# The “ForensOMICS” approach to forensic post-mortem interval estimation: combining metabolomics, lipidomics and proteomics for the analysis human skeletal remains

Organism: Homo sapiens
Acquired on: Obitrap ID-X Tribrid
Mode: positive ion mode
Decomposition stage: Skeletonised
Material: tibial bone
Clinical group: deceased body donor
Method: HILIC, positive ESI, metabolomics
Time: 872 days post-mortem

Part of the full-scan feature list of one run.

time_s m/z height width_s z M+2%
575 294.9384 5.6e4 42 - -
576 511.2268 6.3e4 5 1 -
576 498.9007 6.2e4 15 - -
578 118.0860 2.5e5 5 - -
578 265.1267 1.8e5 5 1 -
578 302.1706 1.0e5 10 1 -
579 158.9638 1.4e5 36 - -
579 173.4593 6.9e4 5 - -
579 353.8688 5.3e4 9 - -
580 412.2190 7.4e4 5 - -
581 179.0846 9.7e4 5 - -
582 201.0665 1.8e5 4 - -
582 239.1110 7.3e4 5 - -
582 330.1879 1.2e5 4 1 -
582 378.1749 9.1e4 4 - -
583 356.1926 9.6e4 3 1 -
583 182.0897 6.9e4 3 - -
584 259.1509 2.0e5 5 1 -
586 122.0809 6.8e4 5 - -
587 132.0762 1.5e5 3 - -
587 396.2240 6.5e4 6 - -
587 407.2013 5.4e4 5 - -
587 118.0860 2.7e5 10 - -
587 315.1658 1.1e5 4 - -
587 260.1600 5.6e4 4 - -
587 814.0733 5.5e4 9 - -
588 132.0765 4.7e5 3 1 -
589 244.1287 4.0e5 4 1 -
589 210.0846 8.8e4 4 - -
589 188.1026 8.5e4 5 - -
589 266.1107 7.0e4 4 - -
590 307.1371 1.5e5 4 - -
590 285.1552 1.5e5 4 1 -
590 322.1480 8.3e4 3 - -
590 667.4776 7.7e4 7 - -
590 535.3991 5.5e4 6 - -
591 341.1817 3.9e5 5 1 -
591 637.4671 1.5e5 58 - -
591 623.4512 8.8e4 94 - -
591 770.0469 8.4e4 19 - -
592 501.2662 8.1e4 5 1 -
595 393.1769 8.3e4 5 1 -
596 469.2399 9.2e4 6 - -
597 174.4592 8.9e4 9 3 -
597 456.2450 7.7e4 5 1 -
599 168.0740 1.6e5 5 - -
599 359.1923 3.5e5 5 1 -
599 393.1859 1.4e5 3 - -
599 398.2033 1.4e5 6 1 -
599 307.1372 1.3e5 3 - -
599 381.1746 1.2e5 3 1 -
599 378.1750 1.1e5 3 - -
599 189.0866 1.0e5 5 - -
599 475.2271 9.3e4 5 1 -
599 532.2484 8.1e4 2 - -
599 437.2116 8.1e4 5 - -
599 392.1906 7.2e4 7 - -
599 464.2223 5.6e4 5 - -
599 453.2455 5.4e4 5 - -
600 253.1267 2.1e5 4 - -
600 324.1637 1.2e5 4 - -
600 189.1230 1.0e5 5 - -
600 231.1447 7.1e4 4 - -
600 254.1107 6.9e4 3 - -
600 389.9710 6.1e4 5 - -
600 134.0186 5.7e4 5 - -
600 244.1400 5.6e4 4 - -
601 315.1770 1.6e5 4 1 -
601 357.1767 9.4e4 5 - -
601 173.4584 7.9e4 6 - -
601 324.9462 7.2e4 6 - -
601 118.0608 7.1e4 4 - -
601 367.9891 6.8e4 5 - -
601 281.1215 6.3e4 7 - -
602 372.1878 1.5e5 4 1 -
602 531.2529 7.9e4 3 - -
602 129.0656 6.4e4 5 - -
602 382.2086 6.0e4 8 - -
603 435.1959 9.5e4 4 - -
603 312.0983 7.4e4 3 - -
603 269.1216 7.4e4 6 - -
603 616.4574 6.0e4 2 - -
605 301.1501 2.6e5 4 1 -
605 295.1372 1.3e5 4 - -
605 571.4277 1.1e5 130 - -
605 576.2763 7.4e4 4 1 -
605 870.4371 6.9e4 4 1 -
605 511.2502 6.2e4 5 1 -
605 173.4611 5.6e4 4 - -
605 323.1320 5.5e4 3 - -
607 132.0653 1.4e5 9 - -
607 830.4063 1.0e5 5 1 -
608 773.3850 1.5e5 6 1 14
609 296.1325 7.9e4 4 - -
611 244.1288 1.4e5 6 - -
611 159.0762 8.3e4 4 1 -
612 414.1984 6.2e4 5 1 -
613 159.1602 3.3e5 3 1 -
613 130.1588 2.7e5 48 - -
613 189.1343 1.1e5 4 - -
613 412.2191 1.1e5 4 1 -
613 748.0340 1.1e5 33 - -
613 716.3639 7.7e4 4 1 -
613 281.9041 5.9e4 18 - -
613 682.4963 5.5e4 6 - -
614 173.0918 4.5e5 5 1 -
614 217.0556 6.0e4 4 - -
615 381.1859 8.3e4 4 - -
615 116.0704 6.7e4 10 - -
616 229.1179 2.4e5 5 1 -
616 244.0845 8.4e4 4 - -
617 125.9860 1.5e5 30 - -
617 615.9556 9.8e4 46 - -
617 141.9583 9.5e4 3 - -
618 118.0860 2.5e5 11 - -
618 286.1392 1.5e5 9 - -
618 747.5324 1.2e5 58 - -
618 579.4252 7.9e4 46 - -
618 652.4102 7.5e4 31 - -
619 463.2271 8.9e4 4 1 -
620 314.1139 1.1e5 4 - -
620 120.0653 6.3e4 8 - -
620 164.0291 1.9e5 6 - -
620 322.1480 1.7e5 4 1 -
620 281.1215 9.5e4 4 - -
620 300.0037 6.2e4 6 - -
621 383.1926 1.1e5 10 - -
624 145.1696 3.6e5 5 1 -
624 173.4592 7.0e4 3 - -
624 733.5166 6.3e4 23 1 -
625 118.0860 2.4e5 6 - -
625 615.4539 2.0e5 9 - -
625 659.4802 1.8e5 42 1 -
625 703.5062 1.7e5 57 2 -
625 593.4410 1.7e5 58 - -
625 725.5194 1.5e5 71 2 -
625 681.9947 1.3e5 86 - -
625 637.9687 1.3e5 70 - -
625 527.4019 1.1e5 9 - -
625 285.1552 1.0e5 5 - -
625 564.3578 1.0e5 70 - -
625 711.5035 9.0e4 10 - -
625 689.4905 9.0e4 31 - -
625 601.4383 8.9e4 31 1 -
625 557.4121 8.5e4 27 - -
625 791.5583 7.9e4 37 - -
625 437.2116 7.4e4 3 - -
625 546.2638 7.1e4 5 - -
625 393.1858 5.8e4 3 - -
625 948.7163 5.4e4 2 - -
625 748.5351 5.3e4 26 - -
626 307.1371 8.1e4 5 - -
628 681.4926 1.4e5 117 - -
628 156.1492 1.4e5 5 - -
628 593.9426 1.0e5 31 - -
628 372.2592 7.2e4 34 - -
628 511.2502 7.1e4 6 1 -
628 189.0866 1.1e5 4 - -
631 317.1927 7.3e4 7 - -
634 118.0860 2.6e5 7 - -
634 365.1055 6.2e4 4 - -
635 769.5451 1.0e5 40 - -
635 608.3842 8.9e4 41 1 -
635 813.5714 6.3e4 3 - -
635 501.2452 2.1e5 5 1 -
635 505.3892 7.0e4 61 2 -
635 696.4361 6.7e4 17 1 -
635 513.3865 6.2e4 3 - -
636 191.1023 7.3e4 5 - -
638 173.4587 7.2e4 3 - -
638 286.1392 6.0e4 5 - -
639 659.9820 1.2e5 66 - -
639 511.2501 5.6e4 5 1 -
640 258.1096 2.1e5 4 1 -
640 125.9860 1.8e5 8 - -
640 184.9852 1.1e5 17 - -
640 303.8831 9.3e4 3 - -
640 281.1215 9.0e4 5 - -
640 494.8110 8.9e4 4 - -
640 471.7950 7.6e4 3 - -
640 139.9876 6.9e4 18 - -
640 203.1022 5.4e4 5 - -
642 191.0400 9.5e4 5 - -
643 130.0496 2.0e5 6 1 -
643 147.0761 1.2e5 5 - -
643 461.2665 7.2e4 4 2 -
644 198.1234 3.8e5 4 1 -
644 166.0529 1.3e5 7 - -
644 154.1336 6.9e4 4 - -
645 285.2029 6.7e4 4 - -
645 345.2242 5.3e4 6 - -
647 112.0867 7.5e4 6 - -
648 150.0135 7.0e4 5 - -
649 379.2089 8.1e4 5 1 -
650 188.1754 1.5e5 5 1 -
651 558.2658 3.5e5 5 1 6
653 202.1658 7.5e4 5 - -
653 173.4605 6.3e4 6 - -
653 501.2449 6.0e4 5 1 -
654 141.9583 5.8e4 5 - -
656 343.1609 7.3e4 5 - -
657 176.1026 1.6e5 6 1 -
657 198.0846 1.5e5 5 1 -
657 220.0664 1.0e5 5 - -
657 338.1429 8.3e4 3 - -
658 159.0761 2.5e5 6 - -
663 549.4149 1.1e5 32 - -
663 218.2222 8.1e4 5 - -
663 712.0050 6.2e4 9 - -
664 125.9860 2.3e5 16 - -
665 220.1500 7.7e4 8 - -
668 118.0860 3.1e5 63 - -
668 130.1588 3.0e5 60 - -
668 571.9293 8.6e4 11 - -
668 645.9663 6.3e4 7 - -
668 103.1227 6.0e4 4 - -
670 259.1872 1.5e5 6 1 -
672 387.2463 7.8e4 4 - -
673 365.1055 1.4e5 4 1 -
673 433.0924 8.4e4 4 1 -
673 427.0754 5.4e4 5 - -
673 579.9267 5.4e4 8 - -
675 188.1503 2.2e5 6 1 -
677 520.3319 1.2e5 120 - -
677 689.9922 6.4e4 3 - -
677 284.2063 5.5e4 4 - -
679 141.9583 2.1e5 7 - -
679 182.9848 7.7e4 9 - -
683 182.9848 1.0e5 4 - -
683 159.9689 6.5e4 14 - -
685 141.9583 1.8e5 4 - -
690 141.9583 1.5e5 2 - -
690 471.7950 5.6e4 17 - -
691 152.9468 6.2e4 94 - -
691 130.1587 2.6e5 5 - -
691 121.9659 6.0e4 99 - -
695 416.2851 5.5e4 5 - -
697 130.1588 2.5e5 79 - -
700 118.0860 2.3e5 16 - -
701 293.1337 5.6e4 8 - -
712 143.9965 1.2e5 78 - -
712 175.1186 9.5e4 5 - -
716 174.1346 1.8e5 4 - -
718 130.0860 6.4e4 7 - -
718 147.1125 5.7e4 6 - -
742 220.9341 1.0e5 105 - -
746 124.0867 5.4e4 2 - -
747 143.9965 1.5e5 35 - -
752 124.0867 7.9e4 3 - -
752 164.9202 9.0e4 23 - -
755 262.8873 1.2e5 23 - -
755 386.8293 7.0e4 11 - -
756 381.8740 1.6e5 6 - -
756 366.9095 1.2e5 8 - -
756 501.8228 5.8e4 6 - -
756 124.0867 1.4e5 2 - -
756 252.9766 6.4e4 7 - -
756 486.8583 6.1e4 10 - -
757 248.0212 6.1e4 5 - -
759 142.9383 1.3e5 25 - -
759 371.8649 7.4e4 13 - -
759 292.9415 6.7e4 11 - -
759 269.9255 5.7e4 10 - -
760 118.0860 3.3e5 62 - -
761 124.0867 8.8e4 2 - -
762 297.8969 5.5e4 20 - -
767 164.9202 6.4e4 16 - -
772 128.0189 8.9e4 6 - -
777 202.9968 8.6e4 17 1 21
778 151.0350 4.5e5 13 1 14
778 128.0190 3.5e5 12 1 16
778 110.0085 2.3e5 12 1 15
778 124.0867 1.4e5 3 - -
792 130.1588 2.7e5 59 - -
792 118.0860 2.4e5 10 - -
792 124.0866 1.7e5 2 - -
796 125.9860 4.9e5 43 - -
796 118.0860 2.3e5 23 - -
797 769.5448 6.0e4 11 - -
797 494.8111 5.6e4 12 1 -
802 141.9583 1.4e5 13 - -
802 124.0867 1.1e5 6 - -
802 182.9848 5.8e4 19 - -
807 124.0867 1.6e5 2 - -
813 124.0867 2.7e5 3 - -
815 288.9211 6.8e4 23 - -
816 121.9659 6.6e4 167 - -
818 303.8833 6.0e4 4 - -
819 124.0867 2.6e5 3 - -
819 118.0860 1.8e5 5 - -
819 284.2063 6.7e4 4 - -
819 328.2324 6.3e4 3 - -
819 372.2592 6.0e4 15 - -
822 516.8205 5.4e4 18 - -
823 126.9893 1.1e5 9 - -
823 162.0071 7.0e4 30 - -
823 129.9788 7.5e4 28 - -
824 255.9436 5.5e5 19 - -
824 474.8327 2.1e5 16 - -
825 102.9700 1.2e5 32 - -
827 232.9277 5.2e5 18 - -
827 214.9172 4.7e5 15 - -
827 282.9044 3.5e5 36 - -
827 362.8857 2.5e5 12 - -
827 344.8752 2.1e5 13 - -
827 412.8626 1.9e5 19 - -
827 118.0860 1.9e5 7 - -
827 385.9020 1.3e5 12 - -
827 273.9541 1.1e5 14 - -
827 542.8197 1.1e5 17 - -
827 250.9382 9.5e4 13 - -
827 604.7902 8.7e4 13 - -
827 448.8337 7.4e4 12 - -
827 480.8497 6.3e4 36 - -
827 307.9053 6.3e4 29 - -
827 129.9809 6.1e4 21 - -
827 386.8638 5.5e4 21 - -
829 144.9917 5.6e4 16 - -
832 124.0867 7.8e4 7 - -
832 608.3839 7.5e4 3 1 -
832 667.4770 7.1e4 3 - -
832 557.4119 6.0e4 3 - -
836 118.0860 1.7e5 9 - -
836 195.9583 6.4e4 50 - -
836 316.9134 5.9e4 14 - -
840 124.0867 2.9e5 3 - -
842 284.2061 6.1e4 8 - -
844 494.8110 7.0e4 6 - -
845 141.9583 3.0e5 3 - -
845 182.9847 1.2e5 3 - -
845 159.9688 8.5e4 3 - -
845 113.9634 8.3e4 2 - -
846 124.0867 3.4e5 3 1 -
851 141.9583 2.9e5 3 - -
851 113.9634 6.5e4 3 - -
853 725.5190 7.5e4 5 - -
853 240.1800 5.9e4 11 - -
853 372.2591 5.9e4 7 - -
853 637.9684 5.7e4 12 - -
853 416.2851 5.5e4 8 - -
855 124.0867 3.6e5 2 - -
855 623.4508 6.2e4 3 1 -
862 114.0659 9.9e4 191 - -
864 141.9583 2.9e5 3 - -
864 165.9826 5.8e4 2 - -
866 118.0860 2.0e5 38 - -
866 637.4668 7.4e4 9 - -
866 372.2591 5.9e4 6 - -
871 124.0867 2.5e5 2 - -
873 124.0867 4.2e5 2 - -
873 141.9583 2.5e5 3 - -
873 113.9634 6.8e4 4 - -
874 637.4668 1.2e5 2 - -
874 659.4796 1.2e5 3 - -
874 564.3577 1.2e5 2 - -
874 284.2062 1.0e5 2 - -
874 328.2323 1.0e5 3 - -
874 372.2592 9.4e4 2 - -
874 549.4147 9.3e4 3 2 -
874 747.5321 8.3e4 2 - -
874 608.3838 7.9e4 2 - -
874 416.2852 7.8e4 2 - -
874 505.3890 7.4e4 2 - -
874 769.5446 6.6e4 2 2 -
874 623.4513 6.0e4 3 2 -
874 791.5578 5.7e4 3 - -
874 504.3370 5.4e4 3 - -
878 124.0868 2.4e5 2 - -
882 124.0867 2.6e5 4 - -
883 681.4923 1.3e5 4 1 -
883 593.4409 1.0e5 8 - -
883 608.3841 8.6e4 4 - -
891 564.3578 1.1e5 5 - -
891 703.5058 1.0e5 5 - -
891 725.5192 9.3e4 5 1 -
891 681.9946 8.7e4 5 - -
891 416.2852 6.6e4 4 - -
891 601.4381 6.3e4 5 - -
891 549.9163 6.0e4 3 - -
893 124.0867 2.0e5 7 - -
897 124.0867 3.0e5 3 - -
